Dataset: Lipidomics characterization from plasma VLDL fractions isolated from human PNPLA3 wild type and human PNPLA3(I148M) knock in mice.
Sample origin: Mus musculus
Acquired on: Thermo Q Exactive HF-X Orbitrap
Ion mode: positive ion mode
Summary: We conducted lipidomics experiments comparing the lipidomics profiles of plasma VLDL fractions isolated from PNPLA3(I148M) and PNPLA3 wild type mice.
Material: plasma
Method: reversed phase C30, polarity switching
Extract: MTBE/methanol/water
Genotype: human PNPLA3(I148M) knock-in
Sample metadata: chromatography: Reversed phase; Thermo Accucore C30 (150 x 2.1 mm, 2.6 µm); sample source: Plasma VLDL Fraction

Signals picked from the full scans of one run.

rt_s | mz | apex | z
4 | 223.9884 | 4.2e5 | -
4 | 701.6194 | 3.9e5 | 1
4 | 443.3344 | 3.5e5 | -
4 | 371.2768 | 2.8e5 | -
4 | 336.3256 | 2.7e5 | -
4 | 487.3610 | 2.5e5 | -
4 | 415.3030 | 2.3e5 | -
4 | 298.2739 | 1.6e5 | -
4 | 429.3186 | 1.6e5 | -
4 | 305.1570 | 1.6e5 | -
4 | 399.3082 | 1.5e5 | -
54 | 355.9341 | 3.4e5 | -
59 | 296.0454 | 2.3e5 | -
60 | 313.9961 | 3.5e5 | -
60 | 256.8206 | 2.1e5 | -
60 | 272.9695 | 2.0e5 | -
60 | 314.7792 | 2.0e5 | -
60 | 372.7379 | 1.9e5 | -
60 | 430.6967 | 1.7e5 | -
60 | 432.6937 | 1.5e5 | -
60 | 254.8235 | 1.5e5 | -
60 | 374.7350 | 1.4e5 | -
60 | 312.7819 | 1.1e5 | -
60 | 258.8179 | 1.1e5 | -
61 | 371.2766 | 4.2e5 | -
61 | 245.0995 | 4.2e5 | -
61 | 208.1544 | 4.0e5 | -
61 | 443.3343 | 3.6e5 | 1
61 | 349.1831 | 3.4e5 | -
61 | 388.2540 | 3.4e5 | -
61 | 399.3081 | 3.0e5 | 1
61 | 275.1100 | 2.3e5 | -
61 | 415.3031 | 2.2e5 | -
61 | 432.2803 | 2.2e5 | -
61 | 487.3607 | 2.1e5 | -
61 | 429.3186 | 1.9e5 | -
61 | 218.9196 | 1.9e5 | -
61 | 327.2013 | 1.8e5 | -
61 | 206.8939 | 1.7e5 | -
61 | 457.3499 | 1.6e5 | -
61 | 393.2096 | 1.6e5 | -
61 | 476.3064 | 1.5e5 | -
61 | 289.1256 | 1.5e5 | -
61 | 244.1332 | 1.4e5 | -
61 | 319.1362 | 1.3e5 | -
61 | 241.0835 | 1.3e5 | -
61 | 231.0840 | 1.3e5 | -
61 | 413.3236 | 1.3e5 | -
61 | 488.6550 | 1.2e5 | -
61 | 208.8910 | 1.1e5 | -
62 | 355.2816 | 4.2e5 | 1
62 | 369.2975 | 1.4e5 | -
62 | 531.3869 | 1.3e5 | -
62 | 473.3450 | 1.0e5 | -
62 | 501.3761 | 1.0e5 | -
63 | 341.2660 | 2.7e5 | -
63 | 201.0733 | 2.6e5 | -
63 | 256.0867 | 2.0e5 | -
63 | 385.2923 | 1.7e5 | -
63 | 457.2771 | 1.7e5 | -
63 | 303.1413 | 1.3e5 | -
63 | 217.0854 | 1.2e5 | -
63 | 203.0079 | 1.1e5 | -
63 | 412.2094 | 1.1e5 | -
63 | 231.1199 | 4.2e5 | -
63 | 275.1462 | 3.7e5 | -
63 | 215.0889 | 2.8e5 | -
63 | 259.1151 | 2.4e5 | -
63 | 296.1703 | 2.4e5 | -
63 | 215.0791 | 1.6e5 | -
63 | 254.1603 | 1.1e5 | -
63 | 284.1704 | 1.0e5 | -
64 | 213.1095 | 4.5e5 | -
64 | 201.1097 | 3.4e5 | -
64 | 257.0995 | 3.1e5 | -
64 | 227.1753 | 2.4e5 | -
64 | 245.1354 | 1.8e5 | -
64 | 289.1620 | 1.4e5 | -
64 | 270.1910 | 1.2e5 | -
64 | 200.0893 | 1.1e5 | -
64 | 273.1312 | 1.0e5 | -
65 | 209.2012 | 3.3e5 | -
65 | 229.1046 | 2.0e5 | -
65 | 259.1514 | 1.9e5 | -
65 | 252.1443 | 1.4e5 | -
66 | 255.1062 | 4.0e5 | -
66 | 284.1488 | 2.5e5 | -
66 | 287.1463 | 1.9e5 | -
66 | 671.2883 | 1.6e5 | -
67 | 366.1391 | 2.5e5 | -
67 | 450.2334 | 2.0e5 | -
67 | 258.1698 | 1.7e5 | -
67 | 241.1046 | 1.6e5 | -
67 | 345.1882 | 1.1e5 | -
68 | 251.1252 | 2.2e5 | -
68 | 255.1201 | 2.2e5 | -
68 | 325.1618 | 2.1e5 | -
68 | 240.1805 | 2.0e5 | -
68 | 246.1851 | 1.9e5 | -
68 | 313.1618 | 1.8e5 | -
68 | 327.1781 | 1.5e5 | -
68 | 250.1653 | 1.4e5 | -
68 | 272.1553 | 1.3e5 | -
68 | 296.2068 | 1.1e5 | -
69 | 209.1008 | 2.7e5 | -
69 | 301.1620 | 2.7e5 | -
69 | 271.1150 | 2.4e5 | -
69 | 283.1517 | 2.0e5 | -
69 | 212.1645 | 1.7e5 | -
69 | 263.1253 | 1.6e5 | -
69 | 376.3185 | 1.4e5 | -
69 | 244.1543 | 1.2e5 | -
69 | 339.1396 | 1.1e5 | -
70 | 285.1307 | 5.1e5 | -
70 | 259.0940 | 2.9e5 | -
70 | 266.1727 | 2.6e5 | -
70 | 265.1409 | 2.6e5 | -
70 | 287.1826 | 2.5e5 | -
70 | 222.1468 | 1.7e5 | -
70 | 307.1515 | 1.6e5 | -
70 | 213.1484 | 1.4e5 | -
70 | 299.0939 | 1.3e5 | -
70 | 216.1594 | 1.3e5 | -
70 | 327.1413 | 1.2e5 | -
70 | 239.0890 | 1.2e5 | -
70 | 267.1201 | 1.2e5 | -
70 | 337.1619 | 1.1e5 | -
70 | 228.1594 | 1.1e5 | -
70 | 268.1757 | 1.0e5 | -
71 | 260.2009 | 4.0e5 | 1
71 | 243.1565 | 3.5e5 | -
71 | 340.1364 | 3.1e5 | -
71 | 210.1700 | 2.0e5 | -
71 | 249.1698 | 1.8e5 | -
71 | 238.1650 | 1.5e5 | -
71 | 291.1566 | 1.5e5 | -
71 | 325.1987 | 1.4e5 | -
71 | 260.1856 | 1.4e5 | -
71 | 288.2170 | 1.4e5 | -
71 | 323.1463 | 1.3e5 | -
71 | 241.1427 | 1.2e5 | -
71 | 234.1487 | 1.2e5 | -
71 | 353.1934 | 1.2e5 | -
71 | 415.1687 | 1.2e5 | -
71 | 305.1725 | 1.1e5 | -
71 | 227.1271 | 1.0e5 | -
72 | 236.1624 | 4.5e5 | -
72 | 309.2269 | 3.5e5 | -
72 | 230.1751 | 3.2e5 | -
72 | 280.2119 | 3.0e5 | -
72 | 232.1543 | 2.9e5 | -
72 | 309.1668 | 2.7e5 | -
72 | 280.1755 | 2.7e5 | -
72 | 329.1932 | 2.3e5 | -
72 | 318.1907 | 2.2e5 | -
72 | 326.2534 | 2.2e5 | -
72 | 225.1486 | 2.2e5 | -
72 | 350.1809 | 2.1e5 | -
72 | 311.1463 | 2.1e5 | -
72 | 293.1722 | 2.1e5 | -
72 | 308.2065 | 1.9e5 | -
72 | 329.1570 | 1.8e5 | -
72 | 279.1571 | 1.8e5 | -
72 | 221.1750 | 1.8e5 | -
72 | 238.2012 | 1.6e5 | -
72 | 297.1673 | 1.6e5 | -
72 | 268.2118 | 1.6e5 | -
72 | 227.1643 | 1.6e5 | -
72 | 369.1885 | 1.6e5 | -
72 | 206.1539 | 1.6e5 | -
72 | 272.1854 | 1.5e5 | -
72 | 466.1754 | 1.5e5 | -
72 | 292.1755 | 1.4e5 | -
72 | 297.1308 | 1.4e5 | -
72 | 286.2375 | 1.4e5 | -
72 | 338.2170 | 1.4e5 | -
72 | 290.2113 | 1.3e5 | -
72 | 242.1749 | 1.3e5 | -
72 | 238.1782 | 1.3e5 | -
72 | 293.1368 | 1.2e5 | -
72 | 246.1699 | 1.2e5 | -
72 | 335.1829 | 1.2e5 | -
72 | 213.0756 | 1.0e5 | -
73 | 285.1670 | 4.0e5 | -
73 | 252.2168 | 3.5e5 | -
73 | 279.2170 | 2.9e5 | -
73 | 281.1735 | 2.8e5 | -
73 | 321.1660 | 2.4e5 | -
73 | 267.1570 | 2.4e5 | -
73 | 266.1962 | 2.4e5 | -
73 | 336.2016 | 2.4e5 | -
73 | 575.2312 | 2.3e5 | -
73 | 368.2640 | 2.2e5 | -
73 | 234.1852 | 2.2e5 | -
73 | 324.2379 | 2.1e5 | -
73 | 293.1087 | 2.0e5 | -
73 | 269.1724 | 2.0e5 | -
73 | 309.1308 | 2.0e5 | -
73 | 296.2430 | 2.0e5 | -
73 | 265.2010 | 2.0e5 | -
73 | 204.1748 | 1.9e5 | -
73 | 373.2199 | 1.9e5 | -
73 | 384.2956 | 1.8e5 | -
73 | 301.1979 | 1.7e5 | -
73 | 292.2117 | 1.7e5 | -
73 | 302.1959 | 1.6e5 | -
73 | 295.1881 | 1.5e5 | -
73 | 311.1832 | 1.5e5 | -
73 | 220.1697 | 1.5e5 | -
73 | 284.1853 | 1.5e5 | -
73 | 218.1903 | 1.4e5 | -
73 | 378.2121 | 1.4e5 | -
73 | 290.1961 | 1.4e5 | -
73 | 307.1880 | 1.4e5 | -
73 | 210.1280 | 1.3e5 | -
73 | 389.2508 | 1.3e5 | -
73 | 206.1176 | 1.3e5 | -
73 | 249.1466 | 1.3e5 | -
73 | 286.2011 | 1.3e5 | -
73 | 283.1886 | 1.2e5 | -
73 | 260.1492 | 1.2e5 | -
73 | 302.2113 | 1.1e5 | -
73 | 297.2039 | 1.1e5 | -
73 | 208.1694 | 1.0e5 | -
73 | 257.1721 | 2.5e5 | -
73 | 304.1752 | 2.1e5 | -
73 | 256.1541 | 2.0e5 | -
73 | 251.1639 | 1.8e5 | -
73 | 272.2219 | 1.6e5 | -
73 | 237.1848 | 1.6e5 | -
73 | 235.1904 | 1.6e5 | -
73 | 337.1974 | 1.6e5 | -
73 | 258.2063 | 1.6e5 | -
73 | 277.1775 | 1.5e5 | -
73 | 263.1621 | 1.4e5 | -
73 | 241.1795 | 1.4e5 | -
73 | 267.1944 | 1.3e5 | -
73 | 239.1637 | 1.3e5 | -
73 | 294.1910 | 1.2e5 | -
73 | 282.2275 | 1.2e5 | -
73 | 279.1806 | 1.2e5 | -
73 | 267.1373 | 1.1e5 | -
73 | 228.2322 | 1.1e5 | -
73 | 309.2038 | 1.1e5 | -
73 | 304.2117 | 1.1e5 | -
73 | 237.1479 | 1.0e5 | -
74 | 223.1693 | 1.6e5 | -
74 | 306.1907 | 1.4e5 | -
74 | 211.1691 | 1.4e5 | -
74 | 288.1955 | 1.3e5 | -
74 | 302.2329 | 1.1e5 | -
75 | 359.9539 | 1.6e5 | -
75 | 253.1790 | 1.3e5 | -
75 | 318.2275 | 1.1e5 | -
75 | 423.1987 | 1.1e5 | -
77 | 357.9560 | 3.1e5 | -
77 | 244.2270 | 2.7e5 | -
78 | 310.2350 | 1.6e5 | -
78 | 255.1952 | 1.5e5 | -
80 | 277.1428 | 4.3e5 | 1
80 | 376.2590 | 3.6e5 | 1
80 | 295.1529 | 3.1e5 | -
80 | 340.2114 | 2.1e5 | -
80 | 436.3170 | 2.0e5 | 1
80 | 312.1798 | 1.7e5 | -
80 | 306.2902 | 1.6e5 | -
80 | 421.3172 | 1.3e5 | -
81 | 255.1564 | 5.1e5 | -
81 | 338.2534 | 4.1e5 | -
81 | 294.2274 | 3.5e5 | -
81 | 343.2090 | 2.4e5 | -
81 | 242.2114 | 1.7e5 | -
81 | 313.1984 | 1.6e5 | -
81 | 321.2270 | 1.3e5 | -
81 | 338.1955 | 1.2e5 | -
81 | 256.1691 | 1.1e5 | -
81 | 322.2587 | 1.0e5 | -
82 | 308.2429 | 1.3e5 | -
83 | 277.2010 | 1.8e5 | -
84 | 271.0027 | 1.7e5 | -
84 | 375.3579 | 1.2e5 | -
84 | 310.1644 | 1.1e5 | -
84 | 316.2268 | 1.1e5 | -
84 | 403.1859 | 2.0e5 | -
84 | 285.2049 | 1.3e5 | -
84 | 651.2201 | 1.1e5 | -
86 | 353.0783 | 3.2e5 | 1
87 | 293.2097 | 1.1e5 | -
88 | 260.2008 | 2.0e5 | -
88 | 387.1925 | 1.1e5 | -
89 | 298.2374 | 2.3e5 | -
89 | 307.2478 | 2.0e5 | -
89 | 326.2688 | 1.3e5 | -
89 | 303.1933 | 1.3e5 | -
90 | 263.2004 | 2.8e5 | -
91 | 242.2841 | 4.3e5 | 1
91 | 324.2742 | 1.9e5 | -
91 | 375.1996 | 1.1e5 | -
91 | 281.2106 | 1.0e5 | -
92 | 214.2529 | 4.6e5 | 1
93 | 291.1934 | 1.1e5 | -
93 | 337.2347 | 1.8e5 | -
93 | 258.1855 | 1.7e5 | -
93 | 209.1899 | 1.2e5 | -
94 | 328.1513 | 1.3e5 | -
96 | 270.2426 | 1.1e5 | -
97 | 268.1906 | 4.0e5 | -
97 | 271.1691 | 2.2e5 | 1
97 | 258.2216 | 2.0e5 | -
97 | 304.2997 | 1.9e5 | -
98 | 289.2372 | 2.9e5 | -
98 | 324.2531 | 1.2e5 | -
98 | 291.2722 | 1.1e5 | -
100 | 289.2159 | 1.2e5 | -
101 | 329.2084 | 1.7e5 | -
101 | 340.1388 | 1.1e5 | -
102 | 307.2264 | 1.5e5 | -
103 | 321.2415 | 1.2e5 | -
104 | 402.2271 | 1.7e5 | -
104 | 359.3630 | 1.4e5 | -
105 | 260.2010 | 1.3e5 | -
107 | 707.2831 | 2.3e5 | 1
107 | 387.1911 | 2.2e5 | 1
107 | 416.2060 | 1.9e5 | 1
108 | 417.4049 | 2.2e5 | 1
110 | 470.3689 | 1.1e5 | -
110 | 252.1958 | 1.1e5 | -
111 | 326.2688 | 2.0e5 | -
111 | 382.3164 | 1.4e5 | -
111 | 426.3425 | 1.3e5 | -
111 | 310.1794 | 1.3e5 | -
111 | 354.3002 | 1.2e5 | -
111 | 385.3786 | 1.2e5 | -
112 | 291.2316 | 4.5e5 | 1
112 | 312.2295 | 4.4e5 | 1
112 | 355.2353 | 2.8e5 | -
112 | 309.2421 | 2.0e5 | -
112 | 330.1799 | 1.7e5 | -
112 | 289.1536 | 1.4e5 | -
113 | 211.1097 | 2.5e5 | -
113 | 311.2091 | 2.3e5 | -
113 | 313.1432 | 1.6e5 | -
113 | 331.2251 | 1.1e5 | -
117 | 290.0745 | 1.2e5 | -
118 | 288.2531 | 5.2e5 | 1
118 | 378.3210 | 4.9e5 | 1
118 | 421.2323 | 1.6e5 | -
118 | 316.3208 | 1.5e5 | -
118 | 443.4207 | 1.5e5 | -
119 | 302.3052 | 2.5e5 | -
119 | 383.2039 | 2.0e5 | -
119 | 300.2895 | 1.0e5 | -
120 | 324.2167 | 3.0e5 | 1
120 | 209.0808 | 1.4e5 | -
120 | 205.0860 | 1.2e5 | -
120 | 291.2527 | 1.1e5 | -
121 | 301.1408 | 5.1e5 | 1
121 | 664.4636 | 1.4e5 | 1
121 | 265.1432 | 1.4e5 | -
121 | 342.1673 | 1.2e5 | -
123 | 576.4110 | 2.5e5 | 1
123 | 620.4373 | 2.0e5 | 1
124 | 475.4470 | 4.8e5 | 1
125 | 298.2739 | 1.6e5 | -
125 | 228.2686 | 1.2e5 | -
125 | 273.1847 | 1.1e5 | -
125 | 246.2217 | 1.1e5 | -
126 | 532.3847 | 2.5e5 | 1
127 | 308.2792 | 1.3e5 | -
127 | 457.4174 | 1.1e5 | -
128 | 488.3583 | 2.5e5 | 1
128 | 484.3844 | 1.7e5 | 1
128 | 528.4109 | 1.4e5 | -
128 | 441.9997 | 1.1e5 | -
128 | 444.3318 | 2.1e5 | -
129 | 388.3978 | 2.3e5 | -
130 | 258.2791 | 2.0e5 | -
130 | 400.3059 | 1.3e5 | -
131 | 440.3583 | 1.9e5 | -
131 | 396.3321 | 1.5e5 | -
133 | 501.4626 | 3.7e5 | 1
136 | 332.3310 | 2.2e5 | 1
136 | 577.3847 | 1.8e5 | 1
136 | 343.3682 | 1.7e5 | -
138 | 269.2088 | 1.8e5 | -
139 | 420.2591 | 1.1e5 | -
140 | 448.2904 | 1.3e5 | -
148 | 329.2105 | 1.9e5 | -
148 | 369.3838 | 1.6e5 | -
150 | 445.4364 | 3.8e5 | 1
152 | 429.4051 | 1.5e5 | -
153 | 306.2635 | 1.3e5 | -
154 | 289.2373 | 1.3e5 | -
154 | 482.3245 | 1.2e5 | -
156 | 311.2190 | 1.3e5 | -
159 | 458.3475 | 1.5e5 | -
159 | 502.3740 | 1.1e5 | -
161 | 293.2472 | 4.1e5 | 1
162 | 310.2738 | 1.2e5 | -
164 | 315.2293 | 2.7e5 | 1
